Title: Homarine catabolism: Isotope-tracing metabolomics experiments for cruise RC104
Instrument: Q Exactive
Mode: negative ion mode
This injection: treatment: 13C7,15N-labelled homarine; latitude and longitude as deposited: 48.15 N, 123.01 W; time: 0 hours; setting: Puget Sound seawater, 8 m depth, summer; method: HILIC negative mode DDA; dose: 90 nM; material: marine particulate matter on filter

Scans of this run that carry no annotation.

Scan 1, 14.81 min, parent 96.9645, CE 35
79.9561 [100%]

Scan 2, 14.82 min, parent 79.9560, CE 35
79.9561 [100%]

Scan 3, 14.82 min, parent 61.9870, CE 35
61.9871 [100%] / 61.9952 [30%]

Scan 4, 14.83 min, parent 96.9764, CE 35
79.9561 [100%]

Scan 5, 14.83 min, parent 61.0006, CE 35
60.9919 [100%]

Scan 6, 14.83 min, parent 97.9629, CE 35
97.9629 [100%] / 80.9555 [25%] / 81.9519 [10%]

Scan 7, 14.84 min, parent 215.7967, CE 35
136.9390 [100%] / 96.9589 [41%] / 144.0082 [28%] / 109.0395 [8%] / 66.9648 [6%] / 68.9641 [4%] / 68.9690 [4%] / 150.1191 [4%] / 67.9612 [3%] / 153.9697 [3%]

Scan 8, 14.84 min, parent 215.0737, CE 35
215.0735 [100%] / 66.9648 [22%] / 149.1155 [12%] / 65.9570 [11%] / 147.0999 [8%] / 144.0080 [6%] / 143.9997 [5%] / 142.9964 [4%] / 92.0494 [3%] / 93.0527 [3%]

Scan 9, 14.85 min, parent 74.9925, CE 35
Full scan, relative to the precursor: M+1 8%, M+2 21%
74.9926 [100%] / 59.9660 [1%]

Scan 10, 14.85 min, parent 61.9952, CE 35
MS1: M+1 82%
61.9871 [100%] / 61.9952 [30%]

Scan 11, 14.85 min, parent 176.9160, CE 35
96.9589 [100%] / 176.9162 [4%] / 136.9390 [3%]

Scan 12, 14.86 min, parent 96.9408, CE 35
79.9561 [100%]

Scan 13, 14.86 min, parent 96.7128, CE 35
79.9561 [100%]

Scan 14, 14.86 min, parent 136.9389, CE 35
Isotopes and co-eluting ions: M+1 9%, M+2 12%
136.9390 [100%]

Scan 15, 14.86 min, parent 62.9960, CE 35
62.9962 [100%]

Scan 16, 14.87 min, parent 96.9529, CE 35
79.9561 [100%]

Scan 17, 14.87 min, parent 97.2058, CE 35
79.9561 [100%]

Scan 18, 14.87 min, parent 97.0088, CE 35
79.9561 [100%]

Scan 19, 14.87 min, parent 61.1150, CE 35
60.9919 [100%]

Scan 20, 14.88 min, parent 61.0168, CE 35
60.9919 [100%]

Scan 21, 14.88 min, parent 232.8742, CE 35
152.9166 [100%] / 232.8740 [51%] / 96.9588 [30%] / 170.9273 [8%]

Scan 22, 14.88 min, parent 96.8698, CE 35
79.9561 [100%]

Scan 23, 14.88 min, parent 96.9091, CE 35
79.9561 [100%]

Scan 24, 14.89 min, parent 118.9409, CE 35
118.9409 [100%] / 95.9510 [28%]

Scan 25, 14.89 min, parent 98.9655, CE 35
98.9629 [100%] / 81.9519 [20%]

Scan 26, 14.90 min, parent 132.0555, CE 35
91.0289 [100%] / 132.0556 [97%] / 67.0289 [70%] / 105.0446 [39%] / 65.0133 [19%] / 81.0445 [16%] / 93.0000 [8%] / 74.9925 [6%] / 86.0932 [6%] / 77.0132 [5%]

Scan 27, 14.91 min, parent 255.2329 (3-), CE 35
255.2328 [100%] / 174.9366 [4%] / 236.8835 [3%] / 218.3073 [2%] / 156.9260 [1%] / 216.8961 [1%] / 136.9389 [1%] / 234.9073 [1%]

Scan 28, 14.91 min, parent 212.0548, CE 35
64.9690 [100%] / 148.1122 [62%] / 63.9612 [49%] / 141.0006 [40%] / 146.0966 [36%] / 92.0493 [27%] / 136.0428 [23%] / 156.0115 [19%] / 93.0333 [4%] / 134.0271 [4%]

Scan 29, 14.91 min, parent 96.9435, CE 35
79.9561 [100%]

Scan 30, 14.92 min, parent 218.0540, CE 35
137.9397 [100%] / 138.9364 [30%] / 136.9390 [18%] / 96.9588 [7%] / 98.9546 [3%] / 97.9582 [3%] / 155.9505 [3%]

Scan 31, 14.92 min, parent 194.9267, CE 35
96.9589 [100%]

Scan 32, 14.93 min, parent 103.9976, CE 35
60.0078 [100%] / 83.4319 [7%] / 61.2893 [7%] / 69.7546 [7%] / 73.2691 [6%] / 65.8315 [6%] / 64.1308 [6%] / 72.1807 [6%] / 68.2261 [6%]

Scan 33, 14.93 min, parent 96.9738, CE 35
79.9561 [100%]

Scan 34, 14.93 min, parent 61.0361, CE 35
60.9919 [100%]

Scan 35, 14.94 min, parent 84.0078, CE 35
57.0334 [100%] / 59.0440 [38%] / 61.0756 [37%]

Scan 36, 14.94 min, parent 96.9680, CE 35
79.9561 [100%]

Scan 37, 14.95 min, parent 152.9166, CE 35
152.9167 [100%]

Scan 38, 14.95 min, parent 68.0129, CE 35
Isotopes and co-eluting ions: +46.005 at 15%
68.0129 [100%] / 50.0024 [35%] / 65.9973 [4%] / 51.0520 [1%] / 63.9813 [1%] / 54.0080 [1%]

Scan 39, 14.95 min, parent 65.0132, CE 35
65.0133 [100%] / 59.0356 [1%]

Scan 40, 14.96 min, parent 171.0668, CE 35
171.0666 [100%] / 144.0555 [48%] / 65.0132 [38%] / 78.9578 [37%] / 105.0447 [29%] / 152.9168 [28%] / 89.0133 [26%] / 127.0754 [20%] / 130.0400 [14%] / 129.0447 [13%]

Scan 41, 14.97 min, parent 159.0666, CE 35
78.9176 [100%] / 106.0398 [50%] / 118.9408 [48%] / 159.0664 [42%] / 132.0556 [34%] / 65.0133 [28%] / 93.0526 [20%] / 118.0399 [18%] / 136.9517 [12%] / 74.9925 [11%]

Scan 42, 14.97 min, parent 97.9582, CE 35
97.9582 [100%] / 80.9555 [5%] / 81.9518 [1%] / 80.9599 [1%]

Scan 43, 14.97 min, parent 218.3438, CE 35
138.9364 [100%] / 137.9397 [65%] / 136.9390 [38%] / 96.9589 [19%] / 98.9547 [13%] / 97.9582 [2%] / 156.9468 [2%] / 98.9630 [2%]

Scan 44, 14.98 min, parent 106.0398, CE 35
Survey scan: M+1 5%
106.0399 [100%] / 65.0133 [15%] / 64.0180 [11%] / 79.0289 [1%]

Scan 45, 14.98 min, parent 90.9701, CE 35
90.9701 [100%] / 74.9896 [13%] / 50.0024 [3%] / 59.9661 [1%] / 73.0913 [1%] / 67.0439 [1%] / 69.9714 [1%]

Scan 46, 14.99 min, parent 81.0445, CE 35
81.0446 [100%] / 65.0133 [22%] / 64.0181 [5%] / 78.9578 [2%] / 53.9245 [1%]

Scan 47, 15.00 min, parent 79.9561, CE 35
79.9561 [100%]

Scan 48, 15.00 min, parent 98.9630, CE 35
81.9519 [100%] / 81.9604 [15%]

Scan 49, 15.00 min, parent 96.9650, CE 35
79.9561 [100%]

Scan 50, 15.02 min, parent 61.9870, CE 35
61.9871 [100%] / 61.9952 [25%]

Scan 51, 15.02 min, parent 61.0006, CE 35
60.9919 [100%]

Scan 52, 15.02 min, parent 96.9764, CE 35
79.9561 [100%]

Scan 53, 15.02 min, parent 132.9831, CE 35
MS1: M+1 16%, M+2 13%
132.9832 [100%] / 93.0001 [13%] / 74.9925 [8%] / 65.0133 [5%] / 106.0398 [4%] / 91.0289 [4%] / 115.0025 [3%] / 71.0126 [2%] / 74.9895 [2%] / 82.0397 [2%]

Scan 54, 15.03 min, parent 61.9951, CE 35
61.9871 [100%] / 61.9952 [26%]

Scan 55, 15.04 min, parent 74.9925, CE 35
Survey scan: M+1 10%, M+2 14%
74.9926 [100%]

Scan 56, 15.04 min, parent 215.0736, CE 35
215.0736 [100%] / 66.9648 [22%] / 149.1155 [12%] / 65.9570 [11%] / 147.0999 [8%] / 143.9997 [5%] / 144.0080 [4%] / 93.0527 [4%] / 142.9964 [4%] / 92.0493 [3%]

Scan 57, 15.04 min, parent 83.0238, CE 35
83.0238 [100%] / 65.0132 [1%] / 66.9580 [1%] / 79.0462 [1%]

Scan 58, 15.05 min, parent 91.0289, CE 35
91.0289 [100%] / 74.9895 [72%] / 50.0024 [23%] / 59.9661 [11%] / 65.0133 [4%] / 55.9280 [4%]

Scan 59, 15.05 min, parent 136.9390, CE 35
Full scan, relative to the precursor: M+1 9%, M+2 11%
136.9390 [100%]

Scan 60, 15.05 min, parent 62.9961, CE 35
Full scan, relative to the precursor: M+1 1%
62.9961 [100%]

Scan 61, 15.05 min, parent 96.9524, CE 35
79.9561 [100%]

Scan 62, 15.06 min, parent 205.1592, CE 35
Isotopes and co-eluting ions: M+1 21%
205.1592 [100%] / 136.9391 [1%]

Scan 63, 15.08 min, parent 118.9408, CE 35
118.9409 [100%] / 95.9511 [30%] / 91.0289 [1%]

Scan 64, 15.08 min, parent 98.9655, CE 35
81.9519 [100%]

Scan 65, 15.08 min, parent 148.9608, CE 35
148.9609 [100%] / 74.9926 [58%] / 106.0400 [5%] / 87.0075 [2%] / 75.9934 [2%] / 81.0446 [2%] / 102.0520 [1%] / 84.0840 [1%] / 62.0637 [1%]

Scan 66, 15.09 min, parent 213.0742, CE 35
213.0780 [100%] / 64.9690 [21%] / 149.1155 [12%] / 63.9612 [10%] / 147.0998 [7%] / 142.0042 [5%] / 141.0005 [4%] / 93.0527 [3%] / 136.0428 [3%] / 92.0493 [3%]

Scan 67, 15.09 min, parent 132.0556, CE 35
91.0290 [100%] / 132.0557 [94%] / 67.0290 [64%] / 105.0446 [25%] / 81.0446 [19%] / 65.0133 [16%] / 74.9926 [10%] / 64.0181 [7%] / 93.0002 [6%] / 106.0401 [5%]

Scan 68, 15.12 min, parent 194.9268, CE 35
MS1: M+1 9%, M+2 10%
96.9589 [100%] / 194.9300 [63%] / 136.9390 [62%]

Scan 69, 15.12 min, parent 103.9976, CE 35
60.0079 [100%] / 87.0240 [10%] / 66.6596 [9%] / 75.7463 [9%] / 64.7996 [8%]

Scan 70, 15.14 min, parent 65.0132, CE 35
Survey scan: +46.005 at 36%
65.0133 [100%] / 64.0054 [3%] / 64.9691 [1%]

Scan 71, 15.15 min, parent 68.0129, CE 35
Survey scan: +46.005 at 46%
68.0130 [100%] / 50.0024 [38%] / 65.9973 [3%]

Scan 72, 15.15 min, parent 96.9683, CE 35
79.9561 [100%]

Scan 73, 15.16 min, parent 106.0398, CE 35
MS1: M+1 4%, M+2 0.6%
106.0398 [100%] / 65.0133 [14%] / 64.0180 [11%] / 102.9220 [1%]

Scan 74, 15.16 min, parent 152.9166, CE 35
152.9166 [100%] / 74.9925 [1%]

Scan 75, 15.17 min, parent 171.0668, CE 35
171.0667 [100%] / 144.0558 [53%] / 65.0133 [39%] / 105.0446 [26%] / 89.0132 [21%] / 78.9578 [17%] / 130.0398 [16%] / 129.0448 [11%] / 106.0399 [10%] / 127.0754 [7%]

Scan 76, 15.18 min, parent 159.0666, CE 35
78.9176 [100%] / 118.9409 [88%] / 106.0399 [88%] / 159.0667 [84%] / 132.0556 [58%] / 65.0133 [48%] / 74.9926 [44%] / 118.0399 [27%] / 93.0527 [16%] / 136.9516 [16%]

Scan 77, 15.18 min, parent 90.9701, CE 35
90.9701 [100%] / 74.9895 [9%] / 50.0024 [5%] / 59.9661 [1%] / 80.0601 [1%]

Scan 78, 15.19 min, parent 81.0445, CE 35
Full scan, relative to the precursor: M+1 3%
81.0445 [100%] / 65.0133 [17%] / 64.0180 [5%] / 78.9578 [2%]

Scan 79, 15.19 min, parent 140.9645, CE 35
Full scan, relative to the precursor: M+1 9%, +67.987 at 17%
74.9925 [100%] / 63.9612 [10%] / 75.9933 [2%]

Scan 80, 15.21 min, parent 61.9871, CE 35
61.9871 [100%] / 61.9951 [26%] / 60.9919 [1%]

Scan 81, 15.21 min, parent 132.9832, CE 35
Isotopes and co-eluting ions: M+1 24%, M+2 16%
132.9833 [100%] / 74.9925 [9%] / 93.0001 [6%] / 65.0133 [3%] / 106.0399 [3%] / 91.0288 [3%] / 74.9896 [1%] / 92.0242 [1%] / 82.0398 [1%] / 115.0024 [1%]

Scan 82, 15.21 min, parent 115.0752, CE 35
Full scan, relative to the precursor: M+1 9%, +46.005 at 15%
115.0753 [100%] / 74.9926 [24%] / 71.0489 [16%] / 73.0395 [16%] / 71.0126 [6%] / 63.9538 [4%] / 58.0891 [4%]

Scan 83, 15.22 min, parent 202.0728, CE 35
202.0726 [100%] / 159.0673 [76%] / 65.0133 [71%] / 74.9927 [67%] / 132.0555 [59%] / 175.0616 [59%] / 162.0008 [56%] / 82.0398 [56%] / 119.0239 [54%] / 76.0833 [52%]

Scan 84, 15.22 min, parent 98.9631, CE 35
81.9519 [100%] / 81.9604 [15%]

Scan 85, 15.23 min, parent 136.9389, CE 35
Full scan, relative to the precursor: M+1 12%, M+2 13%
136.9390 [100%] / 136.8619 [1%]

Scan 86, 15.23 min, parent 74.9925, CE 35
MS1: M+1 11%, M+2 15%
74.9925 [100%]

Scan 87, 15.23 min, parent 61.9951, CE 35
61.9871 [100%] / 61.9951 [27%]

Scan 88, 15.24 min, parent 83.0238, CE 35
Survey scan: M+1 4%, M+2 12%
83.0238 [100%] / 65.0133 [2%] / 67.0006 [1%]

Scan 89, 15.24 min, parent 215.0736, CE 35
215.0735 [100%] / 66.9648 [22%] / 149.1155 [13%] / 65.9570 [11%] / 147.0999 [8%] / 148.9610 [7%] / 143.9997 [5%] / 144.0081 [5%] / 93.0527 [4%] / 142.9964 [4%]

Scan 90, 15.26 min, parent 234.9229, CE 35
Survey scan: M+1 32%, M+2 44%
234.9228 [100%] / 194.9300 [63%] / 136.9390 [33%] / 177.0913 [23%] / 218.0943 [8%] / 220.1463 [7%] / 217.1099 [5%] / 96.9588 [4%] / 152.9167 [3%] / 190.1006 [3%]

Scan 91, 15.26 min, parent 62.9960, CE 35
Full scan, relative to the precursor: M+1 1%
62.9961 [100%] / 60.9918 [1%]

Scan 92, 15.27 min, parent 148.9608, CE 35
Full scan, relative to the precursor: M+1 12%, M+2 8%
148.9609 [100%] / 74.9926 [60%] / 106.0398 [3%] / 75.9934 [2%]

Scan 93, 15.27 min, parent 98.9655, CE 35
81.9519 [100%]

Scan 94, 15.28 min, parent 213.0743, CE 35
213.0780 [100%] / 64.9690 [20%] / 149.1155 [12%] / 63.9612 [9%] / 147.0998 [8%] / 142.0042 [5%] / 141.0005 [4%] / 93.0527 [3%] / 92.0493 [3%] / 136.0428 [3%]

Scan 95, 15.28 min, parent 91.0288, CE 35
91.0289 [100%] / 74.9895 [56%] / 50.0024 [20%] / 64.0180 [6%] / 73.0702 [4%] / 65.0133 [4%]

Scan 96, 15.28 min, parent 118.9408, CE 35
118.9409 [100%] / 95.9510 [31%] / 91.0288 [1%] / 66.8893 [1%] / 67.0489 [1%] / 65.9974 [1%] / 92.0129 [1%] / 89.0593 [1%]

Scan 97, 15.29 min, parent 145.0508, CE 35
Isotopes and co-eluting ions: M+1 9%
118.0399 [100%] / 145.0508 [32%] / 77.0132 [14%] / 100.9246 [11%] / 64.0180 [6%] / 104.0244 [6%] / 50.0273 [6%] / 65.0132 [6%] / 101.0596 [6%] / 60.0514 [5%]

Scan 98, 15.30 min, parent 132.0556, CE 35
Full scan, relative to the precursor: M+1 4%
91.0289 [100%] / 132.0557 [77%] / 67.0290 [74%] / 105.0446 [33%] / 81.0446 [17%] / 65.0133 [14%] / 74.9925 [13%] / 64.0180 [6%] / 90.0334 [5%] / 93.0002 [5%]

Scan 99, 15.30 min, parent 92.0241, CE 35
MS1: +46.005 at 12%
65.0133 [100%] / 92.0241 [71%] / 50.0023 [8%] / 51.0057 [2%]

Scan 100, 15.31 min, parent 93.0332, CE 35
93.0333 [100%] / 65.0133 [7%] / 73.0103 [5%] / 65.9972 [3%] / 90.9702 [3%] / 74.9895 [2%] / 65.0384 [1%] / 66.0166 [1%] / 79.0294 [1%] / 63.9815 [1%]
